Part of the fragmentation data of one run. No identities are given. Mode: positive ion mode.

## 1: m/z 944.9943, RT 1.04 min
417.233 7 | 472.208 10 | 514.900 8 | 518.750 13 | 550.737 11 | 552.824 18 | 616.880 15 | 637.786 8 | 671.608 8 | 681.089 13 | 690.695 12 | 746.179 9 | 752.627 10 | 778.821 15 | 889.833 12 | 902.156 16 | 943.434 11 | 944.994 100

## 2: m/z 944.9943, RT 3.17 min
231.119 44 | 235.074 79 | 255.148 67 | 269.990 74 | 314.005 37 | 348.870 37 | 349.182 63 | 354.174 38 | 410.870 48 | 451.848 60 | 465.785 40 | 511.104 33 | 518.900 55 | 586.681 51 | 635.058 39 | 657.230 36 | 661.635 66 | 726.624 31 | 741.884 46 | 760.813 36 | 772.930 46 | 777.036 43 | 799.713 63 | 865.183 44 | 930.594 41 | 931.207 38 | 942.561 48 | 944.986 100

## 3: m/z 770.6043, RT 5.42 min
93.024 12 | 124.981 12 | 134.985 13 | 160.089 9 | 184.062 100 | 185.061 10 | 231.049 9 | 243.056 10 | 270.860 9 | 270.961 10 | 300.885 12 | 314.777 9 | 348.737 13 | 365.206 12 | 379.254 11 | 427.356 9 | 440.804 9 | 457.814 9 | 523.006 10 | 528.910 11 | 541.030 9 | 593.326 9 | 610.557 10 | 619.297 9 | 627.098 13 | 655.259 9 | 766.643 10 | 770.597 14

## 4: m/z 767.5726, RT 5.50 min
86.079 10 | 126.968 9 | 182.982 10 | 184.062 100 | 185.062 10 | 187.060 7 | 215.040 9 | 216.916 9 | 219.082 8 | 250.911 9 | 276.927 8 | 329.848 9 | 338.947 10 | 346.021 10 | 378.976 8 | 379.998 10 | 419.958 7 | 441.050 9 | 471.868 9 | 490.267 10 | 506.845 8 | 516.951 7 | 535.791 9 | 593.021 8 | 616.806 9 | 664.477 8 | 702.843 9 | 725.495 9

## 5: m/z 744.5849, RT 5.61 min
104.091 6 | 150.819 8 | 158.949 5 | 165.021 6 | 184.062 100 | 185.060 10 | 207.149 5 | 210.038 6 | 212.077 5 | 230.138 6 | 280.834 5 | 303.010 8 | 317.205 6 | 337.108 5 | 338.100 5 | 345.999 6 | 369.775 6 | 371.159 6 | 395.926 5 | 397.181 5 | 412.907 4 | 437.163 7 | 463.108 5 | 489.078 5 | 500.785 5 | 558.490 5 | 565.068 5 | 744.580 13

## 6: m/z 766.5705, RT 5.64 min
82.922 9 | 103.990 10 | 124.988 11 | 134.990 9 | 140.052 14 | 184.062 100 | 231.065 16 | 250.923 8 | 252.800 8 | 256.805 12 | 322.902 10 | 337.105 9 | 359.986 9 | 365.149 8 | 385.978 9 | 412.140 8 | 464.371 8 | 486.466 13 | 510.858 8 | 511.037 10 | 563.642 8 | 624.532 9 | 699.048 12 | 701.995 8 | 707.821 8 | 708.500 21 | 737.532 8 | 752.579 8

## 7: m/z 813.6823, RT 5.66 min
98.967 12 | 104.087 10 | 124.986 13 | 127.059 14 | 164.830 9 | 168.810 9 | 184.062 100 | 184.092 9 | 185.064 14 | 198.850 13 | 204.075 11 | 207.991 16 | 231.053 10 | 254.770 11 | 311.211 9 | 314.985 9 | 337.099 11 | 337.264 18 | 339.269 11 | 366.134 18 | 366.305 12 | 410.117 9 | 467.968 9 | 468.902 9 | 591.280 9 | 605.547 9 | 650.830 9 | 653.170 10

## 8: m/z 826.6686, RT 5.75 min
115.090 9 | 134.985 9 | 137.118 10 | 146.967 8 | 175.042 12 | 184.064 100 | 184.105 11 | 185.062 10 | 233.118 12 | 252.159 12 | 254.038 9 | 258.816 9 | 305.194 10 | 333.900 10 | 346.014 14 | 365.137 8 | 398.077 8 | 400.142 12 | 418.122 11 | 461.710 8 | 526.175 9 | 563.141 8 | 583.186 8 | 654.557 8 | 708.490 8 | 708.541 11 | 738.564 9 | 779.066 11

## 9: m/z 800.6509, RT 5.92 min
86.077 12 | 110.015 8 | 124.986 8 | 184.061 100 | 184.127 8 | 184.201 9 | 194.993 14 | 207.983 8 | 216.913 10 | 219.166 9 | 258.816 10 | 265.242 10 | 276.061 8 | 291.185 8 | 301.679 8 | 302.823 10 | 310.759 8 | 323.174 12 | 337.196 8 | 389.301 8 | 391.949 9 | 414.153 9 | 443.245 9 | 464.739 9 | 561.864 9 | 605.533 15 | 698.192 11 | 737.551 8

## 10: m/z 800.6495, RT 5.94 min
69.049 7 | 86.081 10 | 104.053 9 | 120.949 7 | 131.062 10 | 184.063 100 | 184.094 7 | 185.070 15 | 185.094 8 | 195.993 8 | 219.165 16 | 293.197 8 | 325.971 7 | 349.885 6 | 351.002 8 | 366.929 8 | 375.000 7 | 387.045 9 | 465.807 9 | 517.258 8 | 520.432 8 | 538.910 7 | 595.197 9 | 628.867 7 | 652.012 8 | 659.684 8 | 797.535 7 | 798.551 6

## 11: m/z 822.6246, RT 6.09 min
87.085 11 | 116.062 10 | 127.088 10 | 146.969 10 | 150.997 15 | 164.180 14 | 184.061 100 | 185.078 15 | 187.057 12 | 198.959 12 | 314.072 20 | 430.765 10 | 531.849 10 | 554.850 12 | 558.932 13 | 619.633 11 | 640.610 12 | 707.497 14 | 733.488 12 | 734.539 13 | 762.492 13 | 764.569 13 | 766.572 14 | 767.573 13 | 788.091 11 | 790.431 10 | 819.123 12 | 822.622 12

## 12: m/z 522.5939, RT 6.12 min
144.820 7 | 149.006 7 | 183.908 5 | 184.883 11 | 223.881 6 | 268.294 4 | 270.300 10 | 281.157 8 | 297.948 5 | 303.017 9 | 305.295 6 | 335.213 7 | 337.105 4 | 347.117 8 | 349.874 7 | 378.744 4 | 382.125 5 | 467.117 5 | 500.950 8 | 505.328 4 | 516.110 4 | 518.901 4 | 522.596 100

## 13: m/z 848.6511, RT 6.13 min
146.968 11 | 146.993 10 | 166.055 10 | 184.062 100 | 208.878 10 | 233.018 12 | 248.116 11 | 267.039 9 | 301.717 8 | 347.877 9 | 351.222 9 | 390.023 12 | 398.144 12 | 430.225 9 | 431.038 10 | 465.395 8 | 482.655 10 | 486.256 11 | 506.469 9 | 607.917 11 | 608.383 12 | 733.509 10 | 735.558 9 | 767.557 10 | 789.587 10 | 791.444 12 | 846.650 10 | 848.644 11

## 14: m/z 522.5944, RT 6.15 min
132.976 7 | 175.029 16 | 241.003 7 | 252.001 10 | 270.308 20 | 271.298 5 | 272.029 5 | 327.923 8 | 337.090 5 | 341.201 6 | 341.932 6 | 343.051 7 | 344.027 3 | 344.654 6 | 352.333 8 | 408.118 6 | 420.814 10 | 423.367 6 | 428.116 5 | 448.285 7 | 501.969 5 | 506.522 6 | 506.979 7 | 515.817 9 | 520.360 6 | 522.596 100

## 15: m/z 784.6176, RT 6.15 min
66.057 15 | 135.110 13 | 184.062 100 | 184.088 19 | 204.841 15 | 214.938 15 | 233.121 13 | 243.987 12 | 262.939 17 | 265.248 18 | 287.001 17 | 294.919 12 | 308.293 13 | 322.349 19 | 337.090 16 | 339.283 39 | 340.290 13 | 366.377 12 | 368.916 16 | 378.840 15 | 441.275 12 | 447.328 16 | 466.300 15 | 527.321 15 | 561.850 15 | 605.554 14 | 613.552 13 | 728.984 13

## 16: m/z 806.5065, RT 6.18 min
105.051 16 | 134.992 9 | 154.803 10 | 184.062 100 | 185.065 28 | 203.171 9 | 204.085 10 | 219.162 28 | 289.861 10 | 314.999 10 | 317.088 11 | 337.264 10 | 340.148 10 | 349.982 11 | 361.279 14 | 370.173 10 | 386.153 12 | 387.960 9 | 389.285 10 | 441.038 10 | 487.765 11 | 492.337 12 | 565.144 9 | 582.054 9 | 625.506 11 | 703.064 10 | 747.494 9 | 802.618 10

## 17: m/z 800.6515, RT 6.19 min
86.078 5 | 98.965 5 | 104.091 6 | 111.098 4 | 161.109 4 | 183.916 5 | 184.061 100 | 185.066 7 | 186.062 4 | 186.088 5 | 194.991 14 | 219.166 15 | 220.170 7 | 220.196 4 | 236.962 4 | 244.059 4 | 275.087 4 | 282.837 4 | 291.274 5 | 396.235 4 | 444.225 4 | 480.322 4 | 515.276 4 | 536.376 4 | 583.288 4 | 606.536 4 | 796.548 5 | 800.654 7

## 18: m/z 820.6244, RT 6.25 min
115.058 13 | 179.015 16 | 184.063 100 | 185.065 12 | 196.046 14 | 219.194 14 | 223.961 12 | 254.814 11 | 273.099 12 | 321.190 10 | 337.094 12 | 338.105 11 | 364.938 12 | 453.926 10 | 474.340 12 | 495.071 12 | 501.194 11 | 562.797 12 | 571.503 15 | 617.584 12 | 618.584 10 | 698.938 13 | 729.827 12 | 766.590 11 | 767.579 10 | 791.583 19 | 817.634 13 | 820.623 22

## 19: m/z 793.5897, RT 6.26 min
85.083 21 | 97.087 14 | 111.102 10 | 124.110 10 | 132.969 13 | 134.003 11 | 135.101 10 | 139.140 10 | 146.961 12 | 146.987 12 | 184.062 100 | 185.064 13 | 186.118 10 | 205.163 13 | 249.241 12 | 321.268 10 | 339.284 11 | 345.120 11 | 587.540 10 | 605.551 44 | 606.552 47 | 609.523 11 | 609.592 12 | 643.599 10 | 731.490 11 | 733.510 30 | 734.525 19 | 789.684 11

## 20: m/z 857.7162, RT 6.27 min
64.908 5 | 86.077 5 | 160.014 5 | 183.979 6 | 184.062 100 | 184.121 5 | 185.067 18 | 186.060 6 | 234.015 5 | 234.069 5 | 266.838 5 | 281.828 5 | 306.154 6 | 473.000 5 | 477.442 5 | 514.234 6 | 549.028 5 | 550.916 5 | 565.177 5 | 588.895 7 | 664.965 5 | 734.505 5 | 774.485 5 | 792.592 5 | 793.608 6 | 796.508 5 | 853.669 6 | 854.690 6

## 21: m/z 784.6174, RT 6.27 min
95.068 12 | 98.089 11 | 134.992 12 | 146.962 10 | 147.996 12 | 184.061 100 | 190.159 12 | 204.074 10 | 219.165 54 | 220.162 11 | 307.292 11 | 310.874 10 | 314.940 11 | 337.258 20 | 339.283 47 | 340.283 26 | 366.130 11 | 393.337 11 | 446.348 12 | 462.300 12 | 465.233 12 | 512.990 11 | 603.512 12 | 603.558 10 | 639.581 12 | 643.583 12 | 643.957 12 | 740.700 10

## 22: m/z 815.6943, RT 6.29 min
135.103 7 | 146.965 8 | 168.059 7 | 184.062 100 | 185.062 10 | 186.066 7 | 204.073 7 | 256.076 6 | 337.262 7 | 339.288 7 | 340.285 6 | 342.142 7 | 343.261 7 | 474.389 6 | 515.925 6 | 564.605 7 | 575.159 6 | 612.607 6 | 628.144 9 | 631.563 14 | 810.607 7 | 811.586 10 | 811.628 6 | 811.669 7 | 812.543 9 | 812.627 8 | 813.684 16 | 815.696 15

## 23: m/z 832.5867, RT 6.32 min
134.989 14 | 140.887 12 | 146.967 24 | 150.997 15 | 163.129 12 | 165.162 15 | 184.061 100 | 185.064 14 | 205.102 12 | 215.154 15 | 226.943 12 | 237.145 13 | 252.983 12 | 267.104 13 | 308.874 20 | 330.277 13 | 361.257 19 | 428.100 14 | 432.694 13 | 444.325 13 | 490.363 12 | 562.594 14 | 650.530 15 | 651.534 12 | 652.618 12 | 766.579 13 | 778.577 12 | 829.669 13

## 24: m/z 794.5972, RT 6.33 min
86.079 9 | 98.967 8 | 109.081 9 | 146.967 23 | 157.107 8 | 184.061 100 | 185.067 12 | 259.196 8 | 326.858 8 | 339.177 8 | 395.767 9 | 529.331 8 | 587.539 18 | 603.538 8 | 605.546 35 | 606.547 10 | 607.549 17 | 607.595 8 | 609.511 11 | 610.537 9 | 631.281 9 | 733.510 21 | 734.512 18 | 736.532 9 | 737.536 13 | 739.550 8 | 792.579 24 | 794.596 23

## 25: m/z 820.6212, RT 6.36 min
98.967 14 | 146.964 11 | 160.023 13 | 168.025 10 | 184.063 100 | 184.091 15 | 186.074 10 | 190.008 13 | 230.983 12 | 331.757 10 | 349.097 14 | 375.443 10 | 480.360 11 | 497.848 11 | 508.358 13 | 524.362 11 | 608.323 13 | 631.556 22 | 634.677 12 | 635.599 11 | 637.967 11 | 670.146 10 | 708.530 10 | 747.863 13 | 759.506 10 | 766.582 12 | 767.733 11 | 792.591 18

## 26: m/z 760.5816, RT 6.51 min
83.062 7 | 86.078 10 | 99.064 6 | 124.067 9 | 124.987 6 | 165.149 8 | 184.063 100 | 185.068 15 | 186.061 11 | 227.773 8 | 258.806 6 | 313.287 8 | 320.367 6 | 322.342 8 | 339.287 13 | 348.158 7 | 355.268 6 | 366.244 8 | 393.201 8 | 471.341 6 | 489.215 8 | 522.584 8 | 536.242 8 | 551.947 7 | 573.479 8 | 619.614 7 | 757.599 7 | 760.571 9

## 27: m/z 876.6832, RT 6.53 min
75.891 8 | 124.986 8 | 131.878 10 | 146.970 10 | 166.940 11 | 184.062 100 | 195.056 10 | 254.824 10 | 272.902 8 | 321.015 9 | 330.162 8 | 330.773 8 | 438.936 8 | 484.220 11 | 501.172 8 | 517.340 9 | 543.137 9 | 693.596 8 | 794.489 8 | 812.504 11 | 815.597 11 | 816.609 11 | 817.603 16 | 822.625 14 | 860.507 11 | 874.018 9 | 874.670 16 | 876.684 25

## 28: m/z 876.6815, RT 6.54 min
130.060 7 | 133.989 8 | 162.987 6 | 164.981 10 | 184.063 100 | 185.065 12 | 199.187 7 | 250.212 6 | 339.291 7 | 430.926 8 | 453.266 7 | 465.859 6 | 564.898 7 | 573.016 7 | 601.518 6 | 603.539 7 | 604.677 7 | 694.610 6 | 700.484 7 | 708.491 8 | 741.566 7 | 808.565 6 | 815.598 8 | 816.577 6 | 817.586 8 | 821.510 10 | 874.661 17 | 876.687 18

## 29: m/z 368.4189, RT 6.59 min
141.055 12 | 161.081 12 | 213.111 9 | 226.087 8 | 257.130 9 | 295.168 6 | 314.125 6 | 324.321 16 | 351.225 8 | 366.186 9 | 366.677 4 | 368.419 100

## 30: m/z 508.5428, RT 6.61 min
83.065 8 | 89.040 10 | 130.146 6 | 133.068 7 | 134.989 8 | 144.129 8 | 151.996 6 | 166.090 8 | 176.056 7 | 178.096 8 | 207.232 7 | 242.272 8 | 242.833 7 | 254.151 6 | 254.805 6 | 256.254 13 | 258.263 6 | 282.272 8 | 284.289 16 | 284.326 7 | 285.288 8 | 315.186 6 | 335.242 6 | 337.093 7 | 443.148 6 | 450.358 10 | 456.402 7 | 508.543 100

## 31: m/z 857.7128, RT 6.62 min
56.006 4 | 163.993 4 | 167.958 4 | 184.062 100 | 185.063 12 | 186.065 4 | 251.954 4 | 283.010 4 | 337.097 4 | 339.279 4 | 349.205 4 | 365.008 4 | 382.851 4 | 387.280 6 | 441.289 4 | 475.276 3 | 503.453 3 | 535.045 4 | 600.504 3 | 611.544 4 | 696.794 3 | 711.528 3 | 731.481 3 | 792.584 4 | 816.593 4 | 853.693 4 | 854.521 4 | 854.695 10

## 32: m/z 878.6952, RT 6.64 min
146.970 7 | 152.128 6 | 184.061 100 | 185.059 6 | 233.164 7 | 305.965 6 | 364.879 7 | 431.062 6 | 435.942 7 | 508.273 8 | 522.657 7 | 603.540 7 | 605.540 7 | 606.534 6 | 643.300 6 | 670.620 6 | 735.504 6 | 782.567 7 | 796.530 6 | 815.585 7 | 816.588 13 | 817.604 11 | 818.614 10 | 824.549 7 | 874.653 9 | 875.669 6 | 876.677 16 | 878.696 12

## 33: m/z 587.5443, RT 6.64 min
148.034 7 | 177.084 8 | 198.128 11 | 213.100 9 | 229.104 10 | 230.074 7 | 232.975 7 | 266.958 9 | 283.251 12 | 285.887 6 | 305.069 8 | 313.040 11 | 324.000 7 | 330.220 12 | 330.852 12 | 346.310 9 | 352.359 7 | 361.292 17 | 383.280 6 | 399.085 10 | 432.996 10 | 443.274 7 | 466.674 11 | 471.375 9 | 502.258 8 | 559.510 8 | 560.300 9 | 587.542 100

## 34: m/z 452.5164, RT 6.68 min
116.867 9 | 147.049 7 | 149.011 12 | 161.112 11 | 163.081 10 | 168.131 8 | 184.972 6 | 200.187 7 | 213.135 8 | 228.257 16 | 242.291 9 | 243.283 5 | 244.829 4 | 254.098 6 | 282.268 7 | 310.899 9 | 330.668 9 | 345.127 7 | 365.723 6 | 433.385 7 | 452.514 100

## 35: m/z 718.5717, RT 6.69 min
46.900 7 | 77.914 7 | 109.085 8 | 158.959 12 | 165.914 8 | 175.024 9 | 184.060 100 | 184.093 8 | 218.929 11 | 221.132 7 | 233.154 9 | 234.069 9 | 261.207 8 | 279.264 8 | 291.980 8 | 316.016 10 | 483.944 7 | 507.296 8 | 511.393 8 | 522.652 8 | 525.975 8 | 565.143 7 | 571.622 7 | 575.502 10 | 577.505 14 | 578.504 8 | 581.613 11 | 718.577 9

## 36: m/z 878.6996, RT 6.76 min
86.078 7 | 119.041 7 | 131.928 6 | 146.975 6 | 156.070 6 | 184.061 100 | 185.060 17 | 215.162 6 | 299.184 7 | 375.824 7 | 401.204 6 | 444.853 7 | 463.339 7 | 522.595 11 | 548.231 8 | 559.498 7 | 577.515 8 | 604.555 6 | 606.536 7 | 713.630 6 | 792.581 6 | 815.592 7 | 816.593 8 | 818.613 6 | 820.613 6 | 874.662 7 | 876.685 23 | 878.689 14

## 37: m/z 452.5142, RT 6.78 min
103.988 8 | 109.083 7 | 111.098 7 | 134.000 5 | 135.026 6 | 149.190 10 | 163.096 9 | 180.984 9 | 184.880 15 | 186.212 7 | 228.233 9 | 228.255 9 | 230.759 7 | 242.275 6 | 243.289 10 | 244.838 6 | 256.054 6 | 256.286 9 | 269.951 6 | 270.994 6 | 289.106 9 | 301.230 6 | 336.138 7 | 381.856 7 | 397.189 5 | 420.239 6 | 446.973 8 | 452.513 100

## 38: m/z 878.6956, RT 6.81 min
86.021 7 | 122.952 6 | 123.104 7 | 124.990 9 | 146.970 11 | 167.959 7 | 184.062 100 | 228.939 7 | 258.819 8 | 283.249 6 | 283.994 6 | 305.980 6 | 323.184 6 | 326.976 7 | 587.549 6 | 605.537 10 | 731.493 11 | 733.537 6 | 782.564 7 | 792.579 12 | 815.583 7 | 817.606 10 | 819.615 8 | 822.695 7 | 823.635 8 | 874.665 7 | 876.695 15 | 878.691 7

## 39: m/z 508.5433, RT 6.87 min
85.082 3 | 88.058 3 | 111.061 3 | 128.938 3 | 133.066 2 | 134.989 3 | 148.078 3 | 158.146 3 | 177.103 3 | 196.977 2 | 228.227 3 | 250.266 3 | 256.255 11 | 257.258 5 | 276.894 3 | 284.286 8 | 285.292 3 | 307.327 2 | 343.269 3 | 351.189 3 | 359.855 3 | 374.901 3 | 376.774 3 | 391.116 3 | 400.302 3 | 462.061 2 | 472.892 3 | 508.544 100

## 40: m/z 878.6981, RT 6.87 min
87.959 6 | 141.150 6 | 184.063 100 | 185.063 10 | 233.006 6 | 283.299 6 | 283.997 10 | 305.972 6 | 306.968 6 | 429.060 6 | 499.288 6 | 587.545 7 | 605.548 8 | 669.611 7 | 698.051 6 | 812.505 7 | 816.647 6 | 817.597 6 | 817.795 6 | 819.617 10 | 820.603 8 | 820.674 7 | 822.650 7 | 823.524 6 | 823.648 7 | 875.665 6 | 876.687 10 | 878.689 16

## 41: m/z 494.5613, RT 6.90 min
85.083 10 | 91.035 16 | 144.978 13 | 161.923 16 | 162.037 12 | 177.100 10 | 180.957 12 | 233.067 9 | 251.038 20 | 254.168 12 | 254.279 15 | 257.255 11 | 283.262 16 | 307.105 30 | 363.168 34 | 364.161 12 | 364.194 13 | 383.020 11 | 385.154 11 | 413.316 9 | 419.674 13 | 419.934 11 | 427.307 9 | 441.219 14 | 464.663 10 | 478.242 10 | 483.298 11 | 494.564 100

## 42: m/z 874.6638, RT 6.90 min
86.077 14 | 184.063 100 | 253.838 22 | 284.015 14 | 319.330 14 | 322.057 17 | 368.344 15 | 389.395 16 | 499.279 14 | 520.664 14 | 522.598 19 | 601.553 16 | 669.607 22 | 670.636 20 | 671.644 14 | 691.601 19 | 692.601 21 | 747.484 16 | 756.545 16 | 796.638 14 | 815.597 17 | 816.593 56 | 817.608 15 | 818.610 29 | 820.622 15 | 846.361 16 | 871.547 18 | 874.658 71

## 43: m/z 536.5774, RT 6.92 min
90.959 11 | 107.037 19 | 123.069 14 | 123.107 13 | 133.077 13 | 150.998 13 | 168.026 11 | 175.024 11 | 226.940 9 | 268.301 11 | 281.283 20 | 282.269 60 | 283.158 10 | 283.276 11 | 284.286 26 | 285.058 11 | 299.296 12 | 301.013 10 | 337.087 10 | 371.157 10 | 427.212 14 | 471.346 10 | 496.732 10 | 497.274 17 | 506.071 11 | 533.355 10 | 534.565 15 | 536.576 100

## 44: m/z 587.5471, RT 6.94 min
98.077 2 | 114.073 2 | 149.120 2 | 178.984 2 | 184.878 2 | 272.085 2 | 286.301 2 | 297.273 2 | 309.313 2 | 310.100 1 | 320.930 2 | 336.128 2 | 350.075 2 | 379.178 2 | 387.245 1 | 389.348 1 | 406.354 2 | 423.764 2 | 441.298 2 | 469.699 1 | 494.480 2 | 509.171 2 | 519.258 2 | 535.267 2 | 546.831 1 | 555.315 1 | 585.425 2 | 587.549 100

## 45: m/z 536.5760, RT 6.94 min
82.891 9 | 88.054 8 | 102.071 9 | 124.099 8 | 133.068 8 | 198.853 9 | 204.054 7 | 226.025 7 | 254.809 7 | 271.305 7 | 282.272 43 | 282.304 9 | 283.273 9 | 299.306 7 | 305.205 10 | 343.287 8 | 351.092 7 | 393.214 7 | 479.303 8 | 479.542 8 | 493.565 7 | 508.547 7 | 519.486 7 | 520.562 9 | 523.662 7 | 534.405 7 | 534.583 9 | 536.576 100

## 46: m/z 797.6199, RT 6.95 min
84.061 5 | 86.088 4 | 88.030 4 | 107.033 4 | 111.102 8 | 120.952 4 | 124.985 6 | 135.098 5 | 146.968 11 | 154.994 4 | 184.062 100 | 185.068 10 | 194.993 9 | 230.081 4 | 233.012 5 | 339.273 4 | 509.538 7 | 587.537 5 | 588.555 4 | 605.549 10 | 606.550 6 | 734.520 4 | 737.543 4 | 794.423 4 | 794.588 5 | 794.765 4 | 795.611 4 | 797.618 4

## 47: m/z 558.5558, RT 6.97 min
119.070 100 | 121.087 66 | 124.061 89 | 133.049 88 | 134.077 57 | 134.987 85 | 184.880 88 | 227.015 98 | 242.837 66 | 255.275 74 | 256.197 71 | 263.946 82 | 286.096 57 | 302.236 98 | 302.834 92 | 317.163 82 | 327.034 65 | 342.290 95 | 387.139 80 | 412.250 85 | 424.112 68 | 478.281 60 | 505.275 63 | 515.334 66 | 519.313 63 | 521.240 63 | 556.487 75 | 558.557 66

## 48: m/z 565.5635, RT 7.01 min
46.986 3 | 80.932 3 | 89.042 3 | 97.081 3 | 106.868 3 | 136.993 3 | 226.243 3 | 249.863 3 | 251.017 3 | 252.882 3 | 271.705 3 | 281.286 19 | 282.271 94 | 283.276 24 | 299.298 24 | 299.334 4 | 300.301 9 | 300.334 3 | 301.300 3 | 308.939 3 | 309.317 16 | 310.303 100 | 310.352 3 | 311.308 21 | 327.329 25 | 328.333 13 | 548.608 3 | 565.567 9

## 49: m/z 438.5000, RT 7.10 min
62.028 2 | 85.082 3 | 103.988 3 | 138.896 3 | 147.112 3 | 171.166 5 | 184.891 3 | 185.868 3 | 186.881 2 | 207.129 3 | 213.054 4 | 242.280 7 | 243.277 3 | 251.115 4 | 254.206 4 | 271.299 3 | 282.269 4 | 285.693 2 | 289.063 3 | 329.116 2 | 335.148 3 | 339.174 3 | 340.926 3 | 345.390 3 | 360.145 3 | 387.350 3 | 391.379 3 | 438.500 100

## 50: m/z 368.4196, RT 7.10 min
51.950 6 | 80.930 5 | 100.060 8 | 111.025 6 | 111.102 10 | 126.060 8 | 162.039 9 | 176.054 8 | 184.883 7 | 187.038 6 | 188.106 7 | 200.187 10 | 201.986 7 | 218.794 10 | 225.096 6 | 226.114 4 | 230.126 3 | 233.070 9 | 243.115 8 | 297.163 6 | 307.153 5 | 324.323 10 | 337.214 7 | 365.989 7 | 368.421 100

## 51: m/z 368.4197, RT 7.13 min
113.117 9 | 150.056 7 | 172.156 14 | 173.081 7 | 178.890 6 | 184.879 8 | 200.060 5 | 200.184 7 | 225.078 7 | 251.077 8 | 268.141 7 | 282.305 3 | 284.293 7 | 321.386 4 | 326.941 5 | 333.668 5 | 362.037 7 | 366.263 5 | 366.362 5 | 366.400 7 | 368.420 100

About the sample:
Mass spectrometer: maXis
Method: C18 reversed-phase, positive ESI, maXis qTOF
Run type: blank
Study: Cross Sectional CF Sputum Samples
